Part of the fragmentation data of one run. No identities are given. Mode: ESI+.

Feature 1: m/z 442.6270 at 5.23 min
mz	height
270.091	8
306.042	9
329.046	7
392.067	15
392.302	8
394.079	8
401.069	100
401.811	8
402.074	16
403.060	13
409.086	20
410.072	25
424.104	16
431.118	92
432.125	18
440.125	87
441.097	18
441.126	18

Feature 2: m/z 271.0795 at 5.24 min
mz	height
189.055	12
195.008	29
202.994	14
204.028	20
205.044	13
212.038	18
215.035	21
233.006	13
233.041	100
234.024	12
241.053	16
242.045	27
245.052	17
251.043	49
252.007	12
252.060	71
257.069	22
259.939	14

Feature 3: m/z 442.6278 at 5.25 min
mz	height
233.038	11
296.062	11
307.044	10
320.035	16
329.077	10
371.071	13
392.077	25
392.246	13
401.072	80
402.076	14
410.079	23
425.113	11
431.122	97
431.194	13
432.135	11
440.126	100
440.169	14
441.094	18

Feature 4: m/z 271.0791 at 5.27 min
mz	height
124.037	79
162.066	67
169.030	81
189.038	70
197.007	67
200.966	67
213.985	77
218.198	67
233.041	60
241.035	60
243.072	74
245.072	98
249.977	65
250.076	60
252.067	74
256.268	100
266.066	84
271.083	70

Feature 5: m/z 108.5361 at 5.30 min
mz	height
86.006	62
87.009	68
89.979	66
96.010	53
99.006	100

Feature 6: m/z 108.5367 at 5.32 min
mz	height
87.004	16
89.509	6
95.120	4
96.009	11
97.514	14
98.512	100
105.522	10

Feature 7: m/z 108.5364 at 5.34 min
mz	height
85.946	58
87.006	70
96.009	100
98.863	58

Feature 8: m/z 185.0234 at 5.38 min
mz	height
75.024	38
115.052	32
143.995	29
147.089	30
152.037	38
153.953	32
155.084	49
161.033	67
163.961	54
164.031	34
166.003	34
170.040	65
172.964	35
173.966	29
174.984	52
179.049	100
181.019	40
182.052	84

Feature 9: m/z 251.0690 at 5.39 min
mz	height
102.973	8
116.997	12
136.010	9
170.044	7
193.918	9
198.022	7
200.943	8
208.937	5
224.097	5
229.079	8
232.931	9
235.955	4
241.034	4
248.937	5
251.071	100

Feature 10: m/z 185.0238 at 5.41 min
mz	height
110.059	17
133.043	22
133.982	51
141.040	23
146.960	20
157.070	21
161.040	60
161.145	25
163.968	18
167.141	17
170.043	100
171.080	13
172.976	24
174.979	27
179.047	54
180.018	10
181.954	16

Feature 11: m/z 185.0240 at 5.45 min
mz	height
125.150	28
142.980	22
147.044	24
155.080	24
157.068	21
160.869	36
161.036	100
165.021	20
170.042	85
170.199	44
172.968	42
173.050	47
173.970	27
178.012	24
179.019	21
179.047	91
180.051	30
182.055	41

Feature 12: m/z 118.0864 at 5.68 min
mz	height
116.028	8
118.086	100

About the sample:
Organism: Citrus sinensis
Instrument: maXis 4G
Preparation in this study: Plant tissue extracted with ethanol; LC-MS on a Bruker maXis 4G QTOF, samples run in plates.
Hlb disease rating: 3
Material: Leaf
Strain: Hamlin
Genotype: rootstock: Swingle
Title: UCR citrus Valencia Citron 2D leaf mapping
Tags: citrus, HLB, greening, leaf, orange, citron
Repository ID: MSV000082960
